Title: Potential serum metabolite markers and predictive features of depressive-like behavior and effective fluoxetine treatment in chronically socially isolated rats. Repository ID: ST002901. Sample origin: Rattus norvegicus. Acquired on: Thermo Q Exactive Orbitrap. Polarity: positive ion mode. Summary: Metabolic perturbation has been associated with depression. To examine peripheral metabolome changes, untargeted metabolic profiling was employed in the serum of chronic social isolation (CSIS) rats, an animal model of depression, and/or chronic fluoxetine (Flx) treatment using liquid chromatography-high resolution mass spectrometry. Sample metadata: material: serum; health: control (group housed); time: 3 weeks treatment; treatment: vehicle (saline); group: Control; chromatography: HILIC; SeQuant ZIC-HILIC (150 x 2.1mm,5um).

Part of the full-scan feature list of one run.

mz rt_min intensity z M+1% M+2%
84.066 8.54 2.2e5 - - -
180.021 8.54 1.7e5 - - -
179.062 8.54 1.5e5 - - -
127.012 8.54 1.1e5 - - -
146.060 8.59 1.3e6 - - -
856.566 8.59 1.3e6 1 47 -
110.020 8.59 1.1e6 - - -
854.551 8.59 8.8e5 1 38 -
132.094 8.59 8.4e5 - - -
828.535 8.59 7.7e5 - - -
790.556 8.59 4.8e5 - - -
141.102 8.59 1.7e5 - - -
836.538 8.59 1.6e5 - - -
884.594 8.59 1.4e5 - - -
98.060 8.59 1.1e5 - - -
130.097 8.65 1.5e6 - - -
874.577 8.65 5.7e5 1 57 -
872.559 8.65 3.4e5 - - -
870.543 8.65 2.8e5 - - -
367.149 8.65 8.6e4 - - -
74.096 8.70 4.7e5 - - -
846.545 8.70 3.6e5 1 50 -
70.065 8.70 3.5e5 - - -
672.907 8.70 1.2e5 - - -
122.096 8.70 1.2e5 - - -
807.633 8.75 1.4e6 1 52 -
372.237 8.75 7.1e5 - - -
140.070 8.75 4.3e5 - - -
69.045 8.75 3.8e5 - - -
72.081 8.75 3.1e5 - - -
125.015 8.75 2.7e5 - - -
83.068 8.75 1.6e5 - - -
209.054 8.75 1.3e5 - - -
827.697 8.81 8.7e5 1 54 -
80.049 8.81 6.9e5 - - -
160.133 8.81 6.8e5 - - -
841.712 8.81 2.9e5 - - -
229.154 8.81 2.1e5 - - -
132.089 8.81 1.9e5 - - -
694.421 8.81 1.3e5 - - -
148.096 8.87 1.6e6 - - -
69.070 8.87 1.6e6 - - -
783.635 8.87 1.4e6 1 49 -
759.635 8.87 1.0e6 1 35 -
757.619 8.87 1.0e6 1 40 -
173.128 8.87 7.5e5 - - -
82.065 8.87 7.1e5 - - -
240.078 8.87 5.9e5 1 13 -
829.675 8.87 3.9e5 1 47 -
773.650 8.87 2.8e5 - - -
133.101 8.87 2.2e5 - - -
147.114 8.87 1.9e5 - - -
650.437 8.87 1.3e5 - - -
79.041 8.87 1.2e5 - - -
123.055 8.92 1.3e6 - - -
224.083 8.98 1.0e6 1 16 35
207.056 8.98 4.7e5 - - -
719.566 8.98 3.9e5 - - -
166.041 8.98 2.7e5 - - -
74.023 8.98 2.7e5 - - -
241.099 8.98 2.1e5 - - -
248.149 9.03 1.1e6 - - -
98.984 9.03 1.6e5 - - -
524.412 9.09 1.1e6 - - -
504.343 9.09 4.2e5 - - -
124.999 9.09 3.3e5 - - -
140.010 9.09 1.9e5 - - -
542.323 9.14 9.3e5 1 34 -
131.091 9.14 8.7e5 - - -
83.058 9.14 7.3e5 - - -
91.950 9.14 1.2e5 - - -
71.071 9.20 2.5e5 - - -
104.103 9.20 2.4e5 - - -
130.334 9.20 2.0e5 - - -
102.055 9.25 1.1e6 - - -
158.068 9.25 8.5e5 - - -
155.068 9.25 7.9e5 - - -
151.058 9.25 7.6e5 - - -
135.027 9.25 5.9e5 - - -
124.334 9.25 4.7e5 - - -
478.329 9.25 3.3e5 - - -
103.086 9.25 3.2e5 - - -
71.072 9.25 1.7e5 - - -
480.308 9.31 7.9e5 - - -
494.360 9.31 2.6e5 - - -
378.239 9.31 1.2e5 - - -
815.697 9.36 9.7e5 - - -
83.057 9.36 8.3e5 - - -
584.333 9.36 4.1e5 - - -
586.349 9.36 3.7e5 - - -
787.665 9.36 1.6e5 - - -
146.117 9.42 1.5e6 - - -
506.359 9.42 1.5e6 - - -
144.102 9.42 1.4e6 - - -
204.123 9.42 1.2e6 - - -
60.045 9.42 7.3e5 - - -
380.255 9.42 7.3e5 1 18 -
538.349 9.42 6.1e5 - - -
90.091 9.42 4.8e5 - - -
221.110 9.42 3.7e5 - - -
123.085 9.42 3.6e5 - - -
111.055 9.42 3.2e5 - - -
245.149 9.42 2.7e5 - - -
279.133 9.42 1.9e5 - - -
156.101 9.42 1.0e5 - - -
83.040 9.42 9.5e4 - - -
787.601 9.42 7.8e4 - - -
209.054 9.42 7.8e4 - - -
168.065 9.47 9.5e5 - - -
120.102 9.47 9.4e5 - - -
468.343 9.47 7.3e5 - - -
144.065 9.47 7.1e5 - - -
110.020 9.47 5.7e5 - - -
129.102 9.47 5.0e5 - - -
328.138 9.47 3.3e5 - - -
130.159 9.47 2.7e5 - - -
88.039 9.47 2.7e5 - - -
510.318 9.47 2.7e5 - - -
534.317 9.47 1.9e5 - - -
558.316 9.47 1.5e5 - - -
120.065 9.47 1.4e5 - - -
70.065 9.47 1.3e5 - - -
102.127 9.47 1.3e5 - - -
829.712 9.47 9.9e4 - - -
266.074 9.53 1.0e6 - - -
102.091 9.53 8.4e5 - - -
443.260 9.53 4.9e5 - - -
154.990 9.53 3.8e5 - - -
88.050 9.53 2.9e5 - - -
180.101 9.53 2.9e5 - - -
60.081 9.53 2.7e5 - - -
114.055 9.53 2.4e5 - - -
184.933 9.53 1.3e5 - - -
194.117 9.53 1.3e5 - - -
69.045 9.53 9.5e4 - - -
132.055 9.53 7.1e4 - - -
164.128 9.58 1.1e6 - - -
512.333 9.58 9.7e5 1 27 -
213.982 9.58 7.1e5 - - -
118.079 9.58 6.5e5 - - -
249.008 9.58 4.9e5 - - -
85.028 9.58 4.8e5 - - -
172.956 9.58 4.5e5 - - -
382.270 9.58 2.9e5 - - -
146.081 9.58 2.1e5 - - -
61.028 9.58 1.6e5 - - -
163.060 9.58 1.3e5 - - -
79.041 9.58 1.1e5 - - -
76.039 9.58 6.5e4 - - -
83.072 9.58 5.0e4 - - -
80.049 9.63 8.9e5 - - -
64.016 9.63 6.6e5 - - -
576.328 9.63 5.8e5 1 32 -
758.567 9.63 4.5e5 1 51 -
145.049 9.63 4.0e5 - - -
219.133 9.63 3.7e5 - - -
782.566 9.63 3.0e5 1 55 -
810.597 9.63 2.3e5 - - -
127.038 9.63 2.3e5 - - -
811.600 9.63 2.0e5 - - -
203.052 9.63 1.9e5 - - -
760.580 9.63 1.8e5 1 32 -
133.060 9.63 1.8e5 - - -
310.127 9.63 1.4e5 - - -
215.979 9.63 1.3e5 - - -
97.028 9.63 1.3e5 - - -
258.133 9.63 1.2e5 - - -
808.580 9.63 9.9e4 - - -
602.343 9.63 9.8e4 - - -
811.663 9.63 8.4e4 - - -
223.988 9.63 8.2e4 - - -
616.322 9.63 7.6e4 - - -
83.081 9.63 6.1e4 - - -
180.086 9.69 1.3e6 - - -
126.066 9.69 9.6e5 - - -
167.081 9.69 9.1e5 - - -
378.159 9.69 7.5e5 1 14 -
76.076 9.69 7.1e5 - - -
592.323 9.69 5.8e5 1 29 -
258.108 9.69 4.8e5 - - -
359.103 9.69 4.1e5 - - -
105.042 9.69 3.9e5 - - -
114.091 9.69 3.3e5 - - -
357.106 9.69 3.1e5 - - -
786.597 9.69 2.3e5 - - -
134.081 9.69 2.3e5 - - -
230.138 9.69 1.7e5 - - -
413.136 9.74 1.3e6 - - -
150.112 9.74 8.3e5 - - -
315.111 9.74 8.0e5 - - -
248.148 9.74 7.8e5 - - -
98.096 9.74 5.0e5 - - -
516.116 9.74 4.4e5 - - -
140.107 9.74 2.9e5 - - -
142.086 9.74 1.5e5 - - -
225.086 9.74 1.5e5 - - -
83.080 9.74 1.0e5 - - -
122.027 9.74 9.6e4 - - -
297.143 9.74 9.4e4 - - -
247.128 9.85 8.9e5 - - -
